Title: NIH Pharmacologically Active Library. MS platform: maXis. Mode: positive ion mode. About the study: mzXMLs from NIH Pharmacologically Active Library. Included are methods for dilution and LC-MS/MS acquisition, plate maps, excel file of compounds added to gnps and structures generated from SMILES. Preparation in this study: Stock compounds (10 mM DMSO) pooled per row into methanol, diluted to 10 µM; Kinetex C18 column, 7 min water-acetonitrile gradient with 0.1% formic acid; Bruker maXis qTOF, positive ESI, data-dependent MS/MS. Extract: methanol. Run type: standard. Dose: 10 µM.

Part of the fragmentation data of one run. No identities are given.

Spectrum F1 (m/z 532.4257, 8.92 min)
89.002 (127), 104.997 (142), 115.020 (342), 115.042 (114), 121.108 (173), 141.044 (106), 143.015 (999), 144.017 (148), 156.078 (116), 158.101 (114), 161.026 (137), 244.170 (119), 251.064 (109), 268.298 (127), 273.240 (116), 361.197 (124), 469.355 (124), 469.713 (116), 493.341 (116), 503.293 (158), 529.370 (160), 529.420 (142)

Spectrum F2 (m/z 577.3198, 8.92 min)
125.098 (122), 157.109 (130), 168.942 (187), 178.820 (125), 222.945 (199), 234.853 (115), 240.957 (999), 241.959 (149), 242.957 (428), 409.148 (175), 410.073 (113), 410.149 (190), 411.057 (108), 411.142 (235), 427.398 (113), 528.604 (125), 534.354 (118), 538.416 (110), 563.443 (110), 574.484 (127), 575.387 (207), 575.413 (144)

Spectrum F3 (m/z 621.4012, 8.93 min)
168.939 (187), 170.936 (143), 240.959 (999), 242.958 (888), 244.965 (95), 266.056 (99), 271.115 (99), 305.090 (107), 399.150 (115), 409.148 (264), 410.149 (366), 411.145 (271), 412.142 (122), 511.250 (106), 537.389 (130), 577.331 (289), 578.335 (169), 579.336 (421), 580.337 (178), 581.359 (134), 618.435 (155), 619.395 (262)

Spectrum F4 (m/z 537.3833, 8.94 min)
143.030 (195), 145.013 (268), 173.127 (231), 192.110 (195), 211.869 (198), 259.131 (209), 279.224 (206), 288.844 (198), 300.815 (209), 315.732 (206), 369.204 (999), 370.216 (411), 458.210 (206), 480.088 (213), 487.240 (195), 507.866 (198), 519.831 (213), 535.340 (231), 535.439 (235)

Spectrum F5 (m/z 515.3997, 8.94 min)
105.001 (93), 112.883 (124), 115.022 (330), 116.024 (91), 120.836 (91), 143.016 (999), 144.018 (153), 161.026 (160), 167.071 (89), 204.182 (106), 207.878 (89), 217.192 (147), 218.202 (87), 227.151 (87), 303.205 (87), 308.167 (87), 355.339 (108), 427.488 (91), 490.259 (89), 513.279 (106), 513.398 (180), 513.428 (203)

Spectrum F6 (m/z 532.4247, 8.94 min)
89.005 (111), 105.001 (178), 115.022 (310), 117.019 (111), 128.981 (101), 133.030 (115), 143.015 (999), 144.019 (131), 145.012 (222), 147.112 (94), 149.127 (96), 159.113 (144), 161.030 (232), 216.987 (107), 227.001 (107), 229.207 (94), 456.529 (121), 474.292 (101), 487.318 (92), 529.448 (244), 529.523 (101), 530.428 (101)

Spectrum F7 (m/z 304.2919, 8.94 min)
66.915 (177), 91.054 (626), 92.059 (385), 132.099 (189), 141.982 (132), 150.096 (185), 160.117 (144), 175.131 (120), 183.106 (152), 186.130 (144), 205.173 (213), 212.236 (999), 213.241 (100), 216.178 (120), 233.117 (177), 247.128 (169), 258.133 (128), 262.139 (177), 268.135 (132), 274.254 (148), 288.164 (177), 302.179 (180)

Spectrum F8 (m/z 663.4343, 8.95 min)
136.114 (239), 150.128 (132), 161.138 (132), 209.068 (134), 219.166 (137), 287.108 (151), 327.062 (159), 345.157 (296), 346.162 (269), 383.141 (200), 401.214 (161), 439.201 (535), 495.264 (620), 496.265 (254), 551.323 (999), 552.336 (691), 607.389 (865), 608.399 (335), 608.561 (134), 628.395 (132), 642.574 (142), 661.465 (217)

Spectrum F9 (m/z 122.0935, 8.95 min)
63.938 (304), 77.012 (257), 92.051 (315), 105.029 (263), 106.065 (999), 107.075 (567), 108.080 (64), 120.085 (280), 122.097 (245)

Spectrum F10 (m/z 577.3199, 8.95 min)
106.074 (176), 147.121 (172), 168.936 (405), 170.935 (512), 171.109 (176), 186.950 (176), 188.949 (172), 203.108 (213), 208.979 (184), 212.136 (184), 222.945 (356), 224.942 (225), 240.958 (999), 242.959 (463), 409.146 (495), 410.155 (307), 410.467 (180), 411.143 (274), 457.346 (197), 469.359 (209), 541.522 (213), 575.395 (299)

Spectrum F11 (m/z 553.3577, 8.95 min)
107.075 (232), 122.093 (267), 135.115 (242), 146.104 (242), 157.101 (227), 171.057 (282), 195.090 (212), 288.175 (252), 296.317 (303), 313.173 (247), 347.251 (298), 355.091 (227), 371.202 (222), 380.300 (217), 451.360 (227), 464.928 (237), 509.365 (237), 511.404 (232), 550.619 (873), 551.359 (999), 551.423 (242), 551.630 (454)

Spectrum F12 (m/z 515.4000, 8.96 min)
85.055 (54), 89.006 (80), 89.026 (47), 95.087 (53), 104.999 (251), 115.021 (391), 119.015 (61), 122.100 (65), 133.032 (257), 134.036 (85), 142.989 (47), 143.016 (999), 144.019 (103), 149.127 (50), 159.116 (48), 161.027 (65), 161.063 (46), 177.165 (53), 218.193 (55), 327.270 (49), 395.200 (51), 513.407 (86)

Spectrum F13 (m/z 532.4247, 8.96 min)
83.020 (82), 94.044 (69), 104.999 (197), 106.007 (77), 115.020 (188), 121.097 (70), 124.116 (65), 137.126 (64), 141.011 (72), 143.016 (999), 144.018 (95), 145.012 (99), 149.137 (64), 161.026 (112), 171.132 (61), 207.027 (68), 264.060 (80), 330.211 (65), 368.442 (72), 369.212 (112), 494.334 (68), 497.526 (70)

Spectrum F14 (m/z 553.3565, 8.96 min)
106.074 (308), 109.104 (264), 122.095 (597), 129.047 (258), 135.113 (239), 147.121 (327), 148.118 (276), 191.176 (339), 199.153 (358), 275.184 (226), 298.350 (258), 313.182 (226), 314.185 (226), 339.308 (295), 432.867 (264), 479.473 (226), 511.403 (264), 550.535 (258), 550.624 (999), 551.358 (993), 551.511 (251), 551.634 (415)

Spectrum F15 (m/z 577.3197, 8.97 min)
105.002 (123), 111.076 (102), 135.115 (114), 137.075 (116), 140.942 (121), 168.940 (312), 169.151 (114), 186.950 (116), 222.948 (137), 240.957 (999), 242.960 (329), 244.961 (104), 268.102 (128), 397.371 (107), 409.143 (426), 410.133 (104), 411.136 (329), 412.284 (114), 533.405 (125), 536.392 (111), 575.441 (135), 575.502 (137)

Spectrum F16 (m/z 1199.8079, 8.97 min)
219.171 (47), 379.865 (31), 537.392 (999), 537.513 (49), 538.396 (422), 539.394 (165), 685.430 (116), 686.432 (52), 687.421 (34), 789.486 (30), 900.623 (31)

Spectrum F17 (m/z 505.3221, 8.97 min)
106.084 (999), 109.102 (611), 119.090 (686), 135.113 (656), 147.112 (537), 200.157 (656), 223.134 (611), 287.145 (566), 301.959 (701), 303.153 (581), 313.959 (701), 362.056 (537), 379.206 (611), 382.184 (596), 421.219 (537), 435.201 (730), 458.317 (537), 464.306 (537), 465.082 (611), 465.297 (715), 503.313 (686), 503.423 (551)

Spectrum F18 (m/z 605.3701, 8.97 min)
125.847 (146), 134.097 (156), 171.109 (135), 174.132 (199), 186.130 (178), 244.232 (171), 282.295 (149), 369.203 (139), 401.389 (171), 405.470 (142), 417.237 (188), 455.339 (132), 484.090 (132), 495.263 (171), 509.378 (171), 537.394 (999), 538.399 (320), 555.801 (185), 558.818 (149), 602.447 (156), 603.404 (153), 603.445 (267)

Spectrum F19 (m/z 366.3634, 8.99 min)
111.057 (999), 113.939 (803), 121.100 (856), 163.151 (749), 167.144 (696), 175.129 (731), 185.132 (892), 190.069 (571), 191.173 (642), 198.115 (624), 209.186 (892), 212.098 (606), 215.161 (731), 219.203 (660), 235.142 (749), 240.097 (660), 262.139 (696), 278.084 (606), 284.296 (820), 291.135 (606), 349.167 (660), 351.246 (803)

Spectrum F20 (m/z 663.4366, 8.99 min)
147.083 (96), 149.132 (95), 234.813 (106), 251.130 (90), 289.097 (171), 311.289 (127), 327.071 (127), 345.163 (259), 353.723 (91), 368.301 (130), 401.222 (183), 439.198 (305), 440.208 (109), 441.203 (99), 495.265 (728), 496.270 (214), 551.327 (999), 551.389 (116), 552.329 (406), 553.326 (174), 607.388 (536), 608.395 (484)

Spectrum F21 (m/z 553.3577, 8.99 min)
91.051 (262), 151.142 (286), 189.164 (292), 196.893 (238), 199.094 (463), 201.172 (256), 259.227 (286), 313.184 (244), 353.106 (280), 372.246 (274), 418.910 (353), 461.702 (299), 489.417 (280), 513.321 (238), 514.408 (250), 515.298 (244), 550.625 (999), 551.348 (457), 551.431 (378), 551.497 (311), 551.622 (512), 551.681 (250)

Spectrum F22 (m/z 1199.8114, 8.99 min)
537.393 (999), 538.396 (329), 539.393 (116), 563.223 (36), 685.434 (130), 686.440 (57), 687.443 (32)

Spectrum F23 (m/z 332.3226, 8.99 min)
91.051 (221), 134.062 (451), 138.109 (480), 158.061 (269), 166.041 (279), 186.086 (384), 230.157 (298), 232.143 (423), 240.269 (999), 251.792 (125), 262.248 (288), 276.804 (96), 288.164 (413), 290.209 (442), 300.153 (355), 312.188 (413), 316.125 (298), 322.851 (48), 330.182 (327), 330.327 (173)

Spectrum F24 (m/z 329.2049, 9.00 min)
133.098 (317), 134.939 (999), 137.857 (317), 147.948 (325), 151.000 (398), 152.041 (284), 171.104 (309), 176.988 (300), 180.947 (317), 185.118 (422), 213.146 (309), 217.046 (268), 233.087 (284), 234.959 (260), 240.265 (650), 242.115 (325), 245.014 (333), 262.219 (398), 284.164 (325), 288.161 (260), 327.173 (252), 327.273 (292)

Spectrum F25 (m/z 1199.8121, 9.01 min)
537.392 (999), 538.397 (421), 539.399 (174), 540.398 (30), 685.438 (184), 686.431 (45), 687.422 (33)

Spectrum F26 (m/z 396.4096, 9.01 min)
91.055 (471), 122.091 (382), 124.114 (460), 130.148 (528), 130.164 (449), 131.160 (562), 135.120 (393), 150.091 (483), 158.153 (416), 173.180 (427), 175.150 (460), 187.100 (427), 217.136 (494), 224.146 (505), 244.170 (438), 266.283 (516), 340.354 (999), 367.171 (438), 376.331 (516), 378.276 (427), 382.239 (438), 394.346 (438)

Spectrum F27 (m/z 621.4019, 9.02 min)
108.081 (232), 109.077 (148), 126.930 (127), 168.938 (224), 170.935 (332), 186.945 (150), 188.977 (123), 222.955 (130), 237.002 (123), 240.958 (999), 241.954 (184), 242.957 (932), 243.963 (161), 409.148 (146), 410.128 (140), 410.160 (140), 411.145 (341), 577.330 (378), 578.341 (433), 579.326 (479), 580.320 (184), 580.339 (190)

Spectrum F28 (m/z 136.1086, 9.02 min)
93.043 (431), 94.063 (547), 106.064 (431), 120.078 (442), 121.088 (925), 134.095 (505), 136.108 (999)

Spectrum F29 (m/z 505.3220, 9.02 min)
91.892 (661), 113.006 (760), 125.129 (746), 137.131 (591), 147.114 (619), 150.096 (549), 161.130 (577), 210.258 (633), 229.961 (605), 232.221 (760), 262.255 (774), 289.301 (535), 331.348 (563), 353.401 (591), 379.287 (718), 383.294 (577), 449.294 (619), 457.256 (661), 467.342 (549), 478.257 (999), 502.361 (633), 503.336 (830)

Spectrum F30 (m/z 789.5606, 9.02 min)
124.094 (181), 139.103 (161), 151.144 (154), 219.175 (363), 233.151 (999), 234.153 (352), 257.960 (188), 260.048 (185), 262.235 (171), 273.128 (157), 321.180 (188), 366.199 (164), 471.038 (178), 546.358 (161), 572.415 (253), 583.421 (215), 699.498 (178), 721.477 (157), 733.529 (215), 734.521 (164), 786.603 (164), 787.534 (168)

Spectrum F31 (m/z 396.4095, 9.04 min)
102.094 (500), 106.068 (311), 121.103 (443), 130.121 (311), 137.098 (330), 160.149 (339), 171.940 (415), 184.115 (358), 185.091 (433), 217.169 (443), 241.196 (433), 251.145 (377), 253.155 (377), 281.213 (377), 284.293 (999), 300.056 (311), 308.230 (358), 340.355 (660), 341.378 (462), 391.914 (367), 393.216 (358), 394.345 (424)

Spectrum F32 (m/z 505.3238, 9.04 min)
109.109 (453), 135.115 (848), 204.180 (395), 206.143 (604), 241.199 (557), 253.162 (593), 313.173 (418), 339.208 (418), 424.768 (662), 433.289 (465), 451.427 (430), 465.177 (406), 467.304 (511), 470.929 (650), 474.534 (383), 475.280 (430), 490.280 (383), 496.265 (720), 503.229 (430), 503.303 (406), 503.336 (535), 503.397 (999)

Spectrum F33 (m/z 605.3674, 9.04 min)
147.061 (159), 179.174 (151), 228.181 (195), 235.118 (159), 277.169 (159), 305.253 (167), 477.765 (171), 479.285 (215), 497.095 (167), 526.121 (183), 534.927 (151), 537.395 (999), 537.576 (167), 538.389 (541), 538.400 (231), 539.392 (378), 540.403 (195), 563.437 (151), 566.450 (151), 568.447 (179), 603.162 (155), 603.406 (362)

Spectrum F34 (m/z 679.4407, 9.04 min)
119.089 (325), 122.093 (414), 325.091 (382), 343.067 (349), 360.229 (374), 437.182 (446), 438.108 (430), 439.186 (357), 448.889 (349), 495.268 (601), 509.293 (349), 512.264 (471), 529.298 (349), 537.471 (414), 540.396 (463), 549.320 (999), 590.409 (463), 608.381 (349), 676.415 (374), 676.458 (382), 677.455 (650), 677.522 (398)

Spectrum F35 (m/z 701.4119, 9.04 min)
135.115 (405), 152.995 (380), 201.150 (371), 254.163 (396), 281.062 (388), 311.303 (371), 479.253 (380), 496.262 (396), 499.285 (413), 504.283 (405), 504.842 (405), 535.296 (371), 537.380 (413), 573.355 (371), 609.037 (405), 640.159 (388), 645.371 (999), 646.370 (536), 647.426 (388), 670.381 (405), 698.324 (454), 699.461 (941)

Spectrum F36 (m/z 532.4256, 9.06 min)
75.959 (43), 89.007 (62), 90.012 (42), 97.106 (54), 99.115 (58), 105.001 (179), 108.905 (40), 115.021 (179), 116.030 (43), 125.138 (57), 143.015 (999), 143.048 (42), 144.018 (107), 145.004 (43), 161.025 (67), 174.160 (49), 177.022 (47), 195.023 (44), 258.228 (43), 311.211 (43), 339.942 (40), 489.314 (47)

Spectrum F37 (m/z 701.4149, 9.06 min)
111.080 (237), 121.070 (300), 160.104 (258), 181.041 (273), 185.123 (258), 186.127 (300), 187.095 (273), 229.168 (263), 341.106 (231), 356.141 (231), 362.157 (242), 370.358 (284), 437.762 (231), 449.247 (289), 537.397 (978), 645.362 (326), 647.431 (247), 662.549 (226), 670.463 (279), 698.482 (452), 699.488 (431), 701.425 (999)

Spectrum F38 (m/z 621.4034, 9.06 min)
75.876 (124), 170.935 (206), 186.949 (168), 188.949 (175), 204.961 (145), 224.941 (126), 240.959 (845), 241.960 (160), 242.955 (999), 243.954 (154), 244.961 (156), 340.349 (141), 409.151 (198), 411.142 (204), 577.150 (126), 577.328 (561), 577.394 (128), 578.339 (364), 579.333 (465), 579.454 (143), 580.336 (254), 581.340 (145)

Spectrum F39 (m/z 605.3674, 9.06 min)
175.157 (111), 181.955 (158), 213.020 (128), 321.245 (100), 454.413 (111), 495.267 (100), 505.280 (114), 532.380 (122), 536.890 (105), 537.390 (999), 538.404 (613), 539.381 (175), 541.437 (117), 549.684 (125), 557.505 (136), 567.359 (117), 567.450 (155), 597.121 (103), 603.279 (114), 603.399 (119), 603.480 (111), 603.563 (103)

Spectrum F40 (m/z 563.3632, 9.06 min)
122.106 (656), 133.105 (716), 149.137 (805), 179.024 (611), 182.189 (522), 193.091 (537), 240.085 (492), 282.275 (880), 319.282 (731), 338.157 (537), 365.807 (492), 371.240 (537), 394.175 (775), 446.286 (552), 498.271 (537), 503.045 (731), 507.510 (552), 521.371 (597), 528.479 (597), 561.384 (581), 561.401 (999), 561.483 (731)

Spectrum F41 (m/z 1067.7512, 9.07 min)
149.047 (90), 162.947 (86), 217.089 (86), 259.163 (94), 309.129 (88), 313.180 (88), 314.187 (140), 328.210 (105), 436.867 (107), 437.130 (105), 498.969 (107), 515.360 (92), 533.813 (88), 537.346 (88), 537.391 (531), 538.396 (347), 539.399 (175), 551.409 (280), 551.471 (132), 553.371 (999), 554.368 (236), 556.351 (107)

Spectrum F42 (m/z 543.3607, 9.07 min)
95.086 (395), 109.102 (362), 118.925 (411), 135.115 (411), 155.990 (443), 165.163 (362), 174.978 (395), 180.943 (564), 181.950 (379), 190.965 (500), 192.939 (379), 220.979 (588), 238.948 (427), 247.030 (467), 279.030 (411), 308.108 (362), 329.112 (379), 331.111 (443), 421.147 (403), 540.395 (709), 540.840 (362), 541.401 (999)

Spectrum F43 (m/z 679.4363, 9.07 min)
132.997 (620), 149.830 (757), 210.957 (651), 247.036 (802), 305.145 (636), 321.270 (772), 361.162 (772), 399.141 (847), 437.174 (742), 439.209 (908), 455.313 (651), 464.404 (651), 467.295 (681), 496.249 (999), 509.225 (681), 537.392 (802), 550.308 (711), 605.362 (787), 628.419 (983), 677.426 (802), 677.744 (696), 677.930 (711)

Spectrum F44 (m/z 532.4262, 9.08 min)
59.932 (43), 89.004 (47), 94.943 (46), 97.103 (39), 105.001 (208), 106.003 (82), 113.130 (40), 115.021 (165), 119.016 (39), 133.035 (67), 134.164 (40), 142.958 (43), 143.016 (999), 144.018 (127), 149.100 (39), 161.024 (97), 204.090 (43), 270.087 (47), 329.222 (40), 343.231 (47), 475.398 (40), 529.361 (45)

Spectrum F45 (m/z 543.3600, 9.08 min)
54.974 (198), 129.982 (187), 162.933 (252), 180.945 (179), 195.057 (179), 197.021 (179), 202.955 (183), 205.195 (187), 216.979 (355), 222.071 (202), 247.027 (210), 273.041 (206), 289.074 (324), 291.142 (210), 329.111 (423), 361.147 (210), 510.169 (195), 540.394 (999), 540.524 (252), 541.299 (225), 541.368 (202), 541.405 (255)

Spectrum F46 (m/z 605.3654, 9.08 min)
161.098 (96), 227.181 (101), 229.201 (110), 260.029 (158), 363.212 (93), 369.208 (127), 370.206 (93), 373.199 (107), 374.226 (93), 395.457 (93), 412.458 (129), 439.209 (93), 475.328 (104), 484.309 (121), 490.338 (93), 493.344 (132), 496.259 (110), 524.141 (101), 537.390 (999), 538.400 (535), 568.462 (110), 602.371 (118)

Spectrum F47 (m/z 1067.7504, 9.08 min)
239.937 (103), 246.908 (87), 313.176 (270), 324.987 (97), 351.190 (95), 355.069 (95), 369.191 (97), 402.390 (89), 410.173 (89), 420.488 (107), 430.126 (128), 537.395 (598), 538.398 (109), 543.380 (128), 549.420 (113), 551.411 (176), 553.379 (999), 554.379 (403), 555.369 (219), 556.393 (122), 557.416 (99), 685.967 (97)

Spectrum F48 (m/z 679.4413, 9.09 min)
109.111 (472), 123.120 (462), 136.110 (379), 165.101 (388), 175.113 (453), 271.072 (435), 298.163 (379), 384.126 (481), 384.163 (398), 396.419 (388), 439.213 (388), 455.182 (749), 455.209 (388), 493.232 (444), 495.272 (379), 537.387 (500), 551.322 (999), 551.349 (583), 569.345 (370), 675.439 (388), 676.471 (500), 677.451 (500)

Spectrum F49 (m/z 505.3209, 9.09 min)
111.038 (784), 124.078 (722), 163.161 (707), 174.127 (892), 215.082 (707), 243.815 (676), 261.257 (769), 290.181 (676), 397.272 (554), 401.181 (646), 409.992 (753), 416.404 (984), 421.272 (584), 452.447 (676), 462.374 (600), 465.337 (722), 484.493 (584), 487.288 (999), 502.435 (584), 502.502 (569), 503.385 (646), 503.416 (615)

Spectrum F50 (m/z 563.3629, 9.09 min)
97.114 (513), 137.131 (460), 139.105 (618), 143.022 (604), 165.173 (697), 221.970 (526), 271.141 (500), 271.187 (447), 294.917 (565), 334.220 (460), 339.238 (592), 455.462 (407), 467.795 (526), 477.361 (592), 497.322 (552), 523.372 (407), 523.409 (749), 525.423 (407), 525.596 (697), 535.448 (447), 557.506 (447), 561.397 (999)

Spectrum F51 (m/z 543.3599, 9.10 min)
110.982 (221), 145.103 (217), 146.941 (247), 158.098 (234), 162.936 (349), 197.055 (217), 199.148 (230), 202.972 (230), 219.001 (306), 230.993 (366), 232.984 (285), 303.082 (225), 304.218 (221), 329.104 (429), 329.181 (353), 340.967 (272), 485.349 (225), 538.386 (217), 539.393 (383), 540.402 (659), 541.395 (999), 541.442 (285)

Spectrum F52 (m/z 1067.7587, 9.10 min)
123.120 (57), 133.876 (58), 134.949 (71), 143.015 (59), 166.131 (56), 263.192 (93), 308.891 (55), 313.177 (364), 314.176 (91), 314.214 (55), 315.167 (91), 329.109 (57), 383.676 (55), 537.394 (561), 538.403 (183), 539.379 (74), 543.866 (55), 551.397 (67), 552.408 (81), 553.383 (999), 554.387 (359), 555.368 (130)

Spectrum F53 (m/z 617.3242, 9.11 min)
162.936 (84), 168.937 (166), 170.936 (84), 180.943 (85), 186.946 (118), 198.940 (84), 202.968 (102), 218.988 (90), 222.945 (114), 230.999 (184), 240.960 (999), 241.962 (103), 242.958 (374), 245.009 (85), 329.110 (156), 403.156 (65), 409.147 (260), 410.148 (76), 411.143 (75), 577.333 (298), 578.336 (82), 579.331 (137)

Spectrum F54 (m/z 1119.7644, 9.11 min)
143.015 (46), 197.975 (42), 208.973 (49), 258.136 (50), 259.170 (43), 265.962 (53), 367.885 (51), 374.319 (56), 406.152 (43), 430.704 (49), 457.125 (44), 465.349 (60), 532.381 (45), 537.393 (999), 538.399 (391), 539.162 (50), 539.393 (243), 605.450 (45), 605.492 (46), 607.318 (54), 855.596 (43), 899.579 (47)

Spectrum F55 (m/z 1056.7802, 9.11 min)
537.395 (980), 538.398 (999), 539.397 (483), 540.397 (113)

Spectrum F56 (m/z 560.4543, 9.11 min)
145.103 (666), 150.155 (493), 151.147 (518), 175.145 (493), 233.221 (542), 267.145 (641), 277.176 (518), 290.199 (469), 299.181 (518), 301.983 (567), 363.176 (666), 375.132 (493), 407.260 (481), 509.877 (900), 519.014 (506), 519.383 (728), 520.348 (506), 521.380 (493), 521.411 (579), 557.426 (999), 557.600 (542), 558.461 (481)

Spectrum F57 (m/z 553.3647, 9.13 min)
149.144 (112), 151.149 (112), 196.932 (108), 199.149 (110), 245.020 (122), 251.954 (103), 264.199 (201), 270.270 (124), 288.151 (115), 312.167 (108), 313.180 (999), 314.190 (112), 411.937 (110), 435.330 (105), 494.441 (108), 509.302 (108), 518.774 (131), 534.484 (122), 550.625 (361), 551.343 (158), 551.428 (134), 551.639 (105)

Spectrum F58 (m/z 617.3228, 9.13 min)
162.937 (93), 164.952 (76), 168.938 (134), 170.940 (98), 182.947 (77), 186.947 (165), 218.996 (117), 220.980 (116), 222.989 (80), 240.959 (999), 241.965 (149), 242.956 (563), 289.082 (113), 331.111 (99), 333.122 (99), 409.145 (363), 410.145 (93), 411.148 (83), 553.406 (84), 577.331 (593), 578.342 (100), 579.335 (164)

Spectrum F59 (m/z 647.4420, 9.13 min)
122.096 (331), 130.157 (299), 147.117 (999), 235.049 (827), 291.110 (471), 292.134 (776), 347.177 (935), 369.192 (286), 385.231 (286), 403.232 (305), 409.194 (286), 441.294 (382), 442.288 (356), 448.156 (350), 503.756 (305), 537.387 (706), 538.390 (394), 603.403 (509), 636.519 (280), 644.433 (369), 645.380 (375), 645.501 (401)

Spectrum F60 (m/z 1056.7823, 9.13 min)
537.395 (999), 538.398 (906), 539.396 (517), 540.396 (158)
